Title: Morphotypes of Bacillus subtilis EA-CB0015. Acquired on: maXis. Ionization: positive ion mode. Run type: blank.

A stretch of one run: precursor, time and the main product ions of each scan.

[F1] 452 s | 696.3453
147.119 4
239.046 5
295.110 3
337.025 12
338.023 2
393.086 22
394.088 4
469.115 4
525.179 30
526.182 7
581.242 100
582.247 31
583.249 5
637.306 50
638.311 16
639.310 3
659.286 78
660.289 3

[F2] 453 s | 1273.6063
147.117 2
337.025 12
393.085 18
394.094 3
469.115 3
525.182 27
526.184 8
581.242 100
582.246 31
583.247 8
637.304 54
638.307 25
639.312 4
659.285 3

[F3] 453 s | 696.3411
147.119 5
189.160 3
239.046 4
337.023 22
338.036 3
393.087 27
394.086 6
413.053 3
469.076 3
469.123 7
525.181 37
526.180 11
527.183 2
581.148 3
581.241 100
582.141 2
582.243 33
583.253 7
637.214 2
637.304 41
638.207 3
638.305 13
639.315 3
659.152 3
659.286 74
660.297 6
677.307 3

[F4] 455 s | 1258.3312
176.076 4
185.887 4
271.134 5
289.172 5
291.148 4
293.160 4
323.111 6
353.277 4
396.213 4
540.001 11
551.601 4
569.295 4
621.948 6
622.030 100
623.006 7
623.047 18
624.025 7
1144.976 4

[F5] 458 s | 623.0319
125.992 4
168.002 4
245.936 4
269.937 5
287.947 4
289.943 9
290.926 6
291.941 4
329.955 5
331.954 10
333.946 5
351.959 9
352.942 4
353.955 4
391.972 4
393.970 24
395.966 4
413.975 15
415.972 13
455.987 19
457.983 7
475.995 24
477.988 41
478.987 6
540.006 100
541.010 13
558.017 34
623.032 79

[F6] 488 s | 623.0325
269.939 5
287.946 5
289.942 6
290.928 4
291.939 6
309.953 5
311.947 4
329.957 4
331.953 13
333.953 4
349.960 4
351.960 12
353.959 5
391.975 4
393.969 18
395.966 4
413.974 18
415.972 14
455.986 20
457.985 6
475.992 26
477.990 46
478.986 4
540.006 100
541.009 12
558.017 35
559.025 5
623.032 86

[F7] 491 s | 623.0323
125.993 6
287.947 4
289.942 8
290.928 5
291.937 4
311.947 4
329.958 4
331.955 16
333.950 4
349.963 3
351.959 8
352.943 4
353.956 5
373.962 6
393.967 23
395.964 4
413.977 18
415.972 16
455.986 16
457.984 7
475.993 21
477.989 43
478.986 5
540.005 100
541.009 13
558.016 32
559.022 6
623.032 84

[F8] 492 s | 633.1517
134.067 5
167.031 5
181.084 8
212.035 5
223.065 5
224.063 5
225.062 11
237.105 6
270.969 7
285.002 11
286.007 7
300.056 8
301.059 12
301.175 7
305.024 6
324.796 5
355.068 11
356.078 18
357.063 8
358.067 10
361.035 6
376.331 6
499.454 7
573.257 7
586.493 7
633.152 100

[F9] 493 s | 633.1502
123.084 4
149.047 5
169.054 6
223.062 29
224.064 7
225.054 16
226.046 12
227.024 5
227.050 13
228.041 6
285.011 8
286.009 4
299.070 10
300.057 5
301.062 24
302.062 7
329.246 5
355.077 12
356.068 5
357.072 18
358.061 9
359.078 6
360.029 9
361.021 10
374.099 6
405.288 4
430.091 6
633.152 100

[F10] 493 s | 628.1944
167.052 20
193.087 6
223.063 63
224.066 10
225.043 33
226.046 9
227.027 7
244.991 7
267.005 10
268.001 6
281.047 11
285.008 59
286.013 16
287.006 21
297.079 8
299.061 67
300.056 13
301.058 16
303.020 20
344.982 7
355.069 100
356.071 33
357.067 27
359.028 51
371.109 11
373.084 10
374.086 7
430.094 8

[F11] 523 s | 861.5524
107.049 3
149.061 8
163.112 15
205.125 4
219.175 8
267.121 6
323.188 4
415.175 100
416.176 22
417.175 5
471.238 87
472.237 27
473.242 5
527.300 76
528.303 25
529.302 4
563.223 18
564.232 10
581.231 12
582.243 4
583.362 6
619.293 15
620.307 5
637.307 6
675.353 10
731.417 9
732.417 5
733.427 3

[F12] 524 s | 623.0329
247.933 5
269.937 5
287.946 5
289.944 7
290.927 6
311.949 4
329.958 5
331.953 14
333.948 5
351.961 11
352.948 4
353.955 8
373.964 6
393.970 26
395.965 6
411.979 4
413.976 14
415.974 14
455.985 19
457.985 8
475.993 24
477.989 44
478.988 5
540.006 100
541.009 14
558.017 34
559.017 4
623.031 82

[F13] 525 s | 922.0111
137.046 4
163.070 3
163.104 3
219.175 4
237.093 3
263.174 4
265.183 3
267.121 5
309.132 3
365.196 4
399.197 4
415.176 29
415.226 4
416.176 10
418.192 4
457.424 4
471.234 13
472.248 10
527.303 14
528.271 4
528.297 6
582.238 7
639.428 5
675.356 3
676.362 4
789.975 4
902.616 4
922.019 100

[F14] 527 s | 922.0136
131.085 4
148.001 4
159.092 3
161.032 4
223.097 4
238.050 4
246.900 4
284.810 7
293.165 3
305.241 4
311.235 3
342.118 4
349.083 3
371.105 3
415.175 5
416.179 6
471.249 10
472.250 8
503.033 3
527.300 9
528.308 11
529.315 4
564.228 4
565.970 4
583.212 4
595.433 4
790.002 9
922.009 100

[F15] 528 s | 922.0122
116.065 4
133.074 4
177.122 4
191.903 6
209.071 8
248.162 4
261.146 5
284.811 5
289.073 4
301.092 4
307.144 4
351.179 4
355.152 4
415.171 11
416.175 7
443.234 4
446.732 4
472.235 4
473.231 4
527.293 6
528.302 7
545.924 4
586.397 4
619.295 4
662.854 4
675.345 4
789.981 6
922.011 100

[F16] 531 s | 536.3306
105.071 2
147.121 6
197.072 2
248.087 2
252.972 3
253.042 90
254.048 6
271.053 4
281.285 3
282.279 29
283.279 3
307.109 4
309.106 100
310.108 10
311.111 2
327.115 15
328.125 3
336.809 2
365.095 2
365.168 94
366.172 20
367.174 2
384.187 3
421.233 8
422.235 5
423.235 2
499.277 2

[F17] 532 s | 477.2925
105.071 3
147.115 7
177.014 2
195.020 3
253.044 100
254.046 11
271.051 10
294.074 2
309.106 48
310.107 7
327.119 5
365.170 19
366.175 2

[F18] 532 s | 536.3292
147.119 3
195.023 2
253.043 92
254.046 15
271.057 4
282.279 14
299.306 2
309.104 100
310.107 15
327.115 5
350.130 3
365.168 67
366.168 12
367.175 2
383.178 4
421.231 6
422.240 2
499.276 4

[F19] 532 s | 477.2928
120.054 3
127.110 2
132.099 3
147.117 13
148.121 3
161.129 2
168.077 3
177.003 5
181.165 2
189.164 4
195.021 4
201.124 2
207.093 2
252.985 3
253.042 100
254.043 13
271.054 5
272.057 2
291.150 3
294.069 2
309.104 47
310.112 10
327.120 3
338.119 2
365.169 24
383.172 2
415.254 2
475.337 3

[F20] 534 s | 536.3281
113.064 5
147.125 5
177.013 10
221.114 6
251.023 5
251.096 5
252.998 5
253.044 100
254.044 14
254.245 6
271.049 6
281.291 13
282.277 66
283.289 9
299.299 5
309.104 100
310.109 15
311.120 8
327.070 6
327.120 13
363.168 8
365.112 6
365.166 82
366.171 41
367.174 5
381.804 5
421.236 12
422.241 6

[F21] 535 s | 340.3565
97.104 2
100.080 4
102.094 12
109.104 5
111.083 7
116.108 3
117.067 3
135.116 2
137.054 3
138.065 2
147.117 2
161.098 3
168.003 3
172.170 5
184.205 2
186.185 3
201.198 3
214.197 2
233.111 3
242.259 3
256.264 4
257.264 3
263.172 2
284.298 4
297.178 3
338.343 3
340.354 100

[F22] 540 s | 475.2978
109.091 4
109.108 4
137.058 5
146.938 4
147.119 9
153.091 4
172.018 4
195.016 5
251.046 100
252.047 10
253.041 26
263.132 5
269.059 5
271.041 4
275.110 4
289.083 4
307.039 4
307.111 65
308.116 14
309.104 11
327.112 5
357.174 5
363.131 8
363.173 22
364.174 12
419.242 6
445.276 4
473.320 4

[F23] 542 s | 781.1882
167.056 7
168.060 6
208.034 3
209.085 5
223.066 17
224.056 3
225.045 11
285.012 7
286.991 4
297.081 4
299.058 19
300.061 13
301.057 14
302.055 6
303.024 5
305.016 4
355.068 24
356.070 14
357.064 28
358.073 6
359.026 18
360.044 9
361.028 9
371.102 6
372.108 3
373.095 4
374.088 5
781.189 100

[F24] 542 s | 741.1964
147.070 9
149.047 15
167.058 46
168.054 8
225.039 16
226.043 11
227.039 7
239.096 33
240.096 8
281.049 14
285.003 15
299.060 100
300.058 11
301.064 12
302.067 5
341.013 9
344.978 24
345.974 8
355.077 10
356.067 8
359.029 53
360.025 22
361.022 9
415.038 17
416.039 8
417.024 12
429.100 9
566.535 5

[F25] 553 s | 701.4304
119.080 6
138.968 7
139.039 5
139.084 5
170.055 6
178.057 6
178.905 6
185.133 9
188.083 6
237.111 6
265.132 6
284.995 10
288.961 6
307.153 6
321.161 9
323.143 6
341.147 6
347.223 7
457.242 5
476.429 5
517.022 5
570.495 5
699.403 6
701.431 100

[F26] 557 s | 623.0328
125.993 5
245.934 4
269.938 5
287.949 5
289.941 10
290.007 4
290.929 5
291.939 4
309.953 5
311.950 4
329.956 5
331.954 17
351.959 9
373.966 5
393.970 23
395.967 5
413.974 17
415.970 15
455.986 23
457.983 8
475.994 29
477.988 39
478.988 5
540.006 100
541.007 13
558.017 32
559.014 5
623.032 87

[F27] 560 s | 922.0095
97.064 9
123.042 14
139.081 6
151.079 7
177.076 6
179.066 8
180.073 7
195.012 6
199.998 6
206.050 8
207.138 6
211.017 7
260.917 6
265.071 7
277.135 8
279.086 7
311.104 7
314.978 7
323.178 6
341.170 6
398.184 6
439.228 6
453.220 7
487.034 7
547.024 6
679.225 6
871.188 6
922.010 100

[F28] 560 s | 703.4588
151.074 7
169.085 7
193.080 5
197.079 7
206.881 5
209.029 7
230.145 7
237.105 6
237.145 5
253.136 5
261.111 5
285.008 5
289.955 5
293.131 5
299.052 6
359.048 5
367.129 5
367.218 5
372.084 5
404.074 6
437.190 6
447.038 5
701.423 11
701.532 6
703.455 100

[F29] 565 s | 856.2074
167.056 13
190.907 7
223.059 19
239.097 6
281.052 10
285.013 17
287.002 7
298.083 6
299.063 18
300.054 12
301.057 30
355.069 25
356.071 34
357.021 8
357.071 33
358.068 23
359.025 13
360.031 12
361.022 11
372.100 8
373.092 7
374.104 6
375.078 8
429.087 7
430.090 8
431.086 12
432.084 7
856.210 100

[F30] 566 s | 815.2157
149.044 19
167.055 62
168.053 9
190.888 9
225.043 41
239.097 62
240.096 10
281.050 18
283.069 7
285.006 30
286.016 9
299.060 82
300.063 15
303.022 8
319.115 9
343.017 7
344.983 14
355.070 100
356.072 32
357.068 17
359.027 47
360.012 9
361.028 10
373.072 15
374.072 7
377.037 7
416.041 8
418.994 9

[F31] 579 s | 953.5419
149.064 16
150.067 5
163.114 51
205.125 10
253.101 4
415.085 3
415.171 28
471.231 8
527.307 4
563.227 100
564.230 35
565.235 12
581.234 4
619.206 8
619.291 62
620.293 25
675.272 5
675.351 62
676.355 15
677.347 5
711.289 9
729.293 4
731.411 34
732.373 5
732.418 6
733.421 5
767.345 6
785.354 5

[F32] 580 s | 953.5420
107.052 7
163.115 27
164.119 7
205.121 16
267.128 5
415.176 20
416.180 8
417.180 5
471.235 7
527.300 8
563.223 100
564.229 41
565.230 12
619.198 5
619.293 57
620.216 5
620.293 38
621.293 11
675.352 57
676.351 32
677.361 7
711.282 6
712.284 6
729.299 13
731.420 29
732.424 16
733.421 10
823.425 6

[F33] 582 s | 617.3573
137.132 3
138.105 4
163.115 4
195.097 3
219.174 18
238.112 3
259.173 5
260.174 3
291.148 3
306.033 3
307.150 3
309.136 3
326.177 3
333.068 5
336.121 5
339.131 4
353.307 3
354.133 10
393.985 3
477.986 4
521.233 7
523.221 4
540.011 8
615.435 4
615.579 100
615.649 3

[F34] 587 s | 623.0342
204.975 6
245.939 5
269.937 4
270.001 5
287.946 6
289.946 6
291.937 5
292.929 5
311.947 9
329.961 8
331.951 14
351.954 11
353.952 6
371.967 4
373.967 4
393.969 32
395.968 7
413.977 16
415.968 12
455.985 26
457.978 9
475.991 26
477.989 43
478.991 6
540.005 100
541.005 11
558.013 40
623.032 95

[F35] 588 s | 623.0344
204.974 10
287.943 6
289.942 7
290.931 6
291.941 8
292.923 6
309.950 6
331.953 13
333.949 6
349.970 6
351.961 9
352.948 6
353.954 9
373.963 8
391.970 6
393.970 25
411.982 6
413.979 25
415.971 14
455.986 27
457.982 12
475.997 24
477.987 38
478.996 8
540.005 100
541.008 11
558.017 42
623.030 94

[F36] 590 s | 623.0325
245.934 4
247.930 4
248.976 4
269.939 6
274.935 4
287.944 7
289.943 8
291.940 5
292.921 4
329.958 5
331.956 11
333.947 9
351.964 14
393.970 30
395.963 4
413.975 15
415.973 15
416.956 6
455.987 22
457.984 6
475.992 19
477.986 38
478.988 6
540.004 99
541.011 15
558.016 38
559.021 5
623.029 100

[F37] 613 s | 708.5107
383.140 3
439.204 18
440.210 5
495.265 93
496.269 31
497.270 6
551.328 100
552.333 34
553.333 7
607.298 2
607.390 78
608.393 33
609.396 7
663.454 48
664.458 19
665.463 4

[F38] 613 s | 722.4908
439.203 9
495.265 43
496.270 12
497.268 2
551.328 39
552.329 14
553.332 3
607.391 26
608.395 11
609.398 2
663.452 13
664.458 7
685.435 100
686.440 5

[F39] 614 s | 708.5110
383.142 3
439.201 21
440.207 6
495.264 100
496.268 32
497.272 6
551.328 97
552.331 36
553.334 6
607.390 74
608.393 29
609.398 7
663.454 38
664.457 17
665.455 5

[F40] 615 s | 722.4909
439.202 8
440.209 2
495.265 42
496.268 13
497.270 3
551.328 37
552.331 15
553.331 3
607.390 28
608.394 10
663.452 12
664.455 5
685.434 100
686.438 5

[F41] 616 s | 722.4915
439.202 11
440.207 3
495.265 38
496.268 13
497.274 2
551.328 33
552.331 13
553.334 2
607.390 19
608.396 11
663.454 8
664.458 5
685.435 100
686.439 6

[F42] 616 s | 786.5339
123.063 3
123.093 6
124.050 3
124.088 100
125.086 24
126.083 3
137.133 3
193.078 2
195.003 13
204.015 2
209.075 2
218.082 3
244.017 2
283.105 2
295.151 3
362.056 3
362.980 3
363.167 3
470.206 2
495.266 12
499.311 3
551.341 8
607.381 7
608.389 4
609.405 4
663.427 4
663.459 8
664.465 4

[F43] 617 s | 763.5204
101.073 100
102.126 12
103.137 5
123.040 5
170.030 6
176.099 5
190.968 9
195.002 13
198.961 10
199.974 7
207.059 8
235.057 5
240.087 5
275.983 5
290.955 5
294.881 6
303.131 5
308.146 5
349.161 5
363.178 6
402.214 5
407.240 5
484.057 6
492.354 5
551.353 6
593.549 7
701.616 5
760.589 6

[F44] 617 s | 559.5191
123.039 5
161.017 6
177.085 7
181.084 6
182.000 5
184.886 6
201.081 6
209.077 6
244.118 5
247.065 7
251.105 6
257.074 6
261.041 7
267.016 6
279.160 6
302.235 5
307.200 5
333.096 11
333.170 7
377.978 5
393.255 5
541.252 5
559.518 100

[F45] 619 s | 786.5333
97.081 5
123.067 4
123.095 6
124.087 100
125.085 26
178.973 4
181.084 5
195.001 18
214.946 4
298.136 5
303.075 4
313.104 4
319.153 4
336.811 5
363.165 4
369.193 4
389.165 4
445.332 4
495.275 6
496.279 4
551.325 7
559.511 8
595.103 4
607.388 14
663.453 7
685.444 4
784.179 4
784.621 4

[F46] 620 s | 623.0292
133.990 6
158.965 6
179.065 6
187.017 7
245.944 7
252.126 6
254.925 6
267.113 6
269.936 8
287.942 10
288.938 9
289.949 13
290.931 6
331.959 10
353.957 8
393.971 23
413.981 17
415.978 22
416.946 7
455.989 18
475.997 27
477.989 27
494.009 8
540.006 100
541.009 12
558.014 19
558.066 6
623.030 75

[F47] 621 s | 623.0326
204.972 16
223.096 15
237.112 9
245.941 10
269.939 18
274.930 10
287.940 9
290.925 13
324.148 11
331.947 26
333.949 12
349.961 8
351.963 10
373.963 15
393.971 45
395.961 10
413.972 21
415.974 28
416.943 11
455.988 18
475.995 33
477.991 41
540.009 100
541.001 10
558.019 39
559.026 8
621.394 8
623.040 85

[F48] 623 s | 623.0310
209.078 7
245.929 8
267.944 8
268.118 6
271.102 6
287.942 6
289.936 6
323.144 7
331.956 15
332.959 6
340.362 8
351.959 6
352.946 9
393.969 15
413.974 8
415.976 15
455.977 27
457.982 13
475.995 22
477.990 34
478.974 12
540.006 90
540.997 20
558.017 31
559.019 7
602.029 7
621.424 8
623.030 100

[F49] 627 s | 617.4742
132.995 3
160.994 3
177.088 6
193.086 3
211.099 3
219.060 4
223.127 3
249.075 3
253.106 3
258.115 3
319.216 3
327.170 3
358.950 3
359.215 3
360.220 3
380.167 4
385.172 3
390.227 4
397.188 3
413.978 3
435.262 3
503.324 4
559.400 4
559.519 100
560.435 4
560.524 32
561.517 10
615.578 8

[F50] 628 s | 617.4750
104.990 6
137.093 6
168.096 6
181.082 9
184.976 6
198.084 7
204.061 6
211.096 7
251.093 6
260.169 6
270.147 6
283.110 6
290.050 9
291.150 6
306.979 6
307.152 6
322.089 6
324.915 6
392.000 7
397.183 6
398.187 6
449.205 7
478.977 8
559.515 100
560.518 41
560.562 8
561.514 8
615.578 19

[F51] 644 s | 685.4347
95.091 4
123.042 3
162.908 3
176.067 6
177.047 3
193.084 3
198.959 3
198.988 4
204.031 3
215.063 3
216.930 3
223.977 3
224.946 3
226.945 5
235.117 3
237.114 4
254.043 3
255.054 3
261.106 3
333.129 3
346.235 5
353.145 3
361.158 3
388.956 4
418.295 3
438.968 3
573.450 3
685.436 100
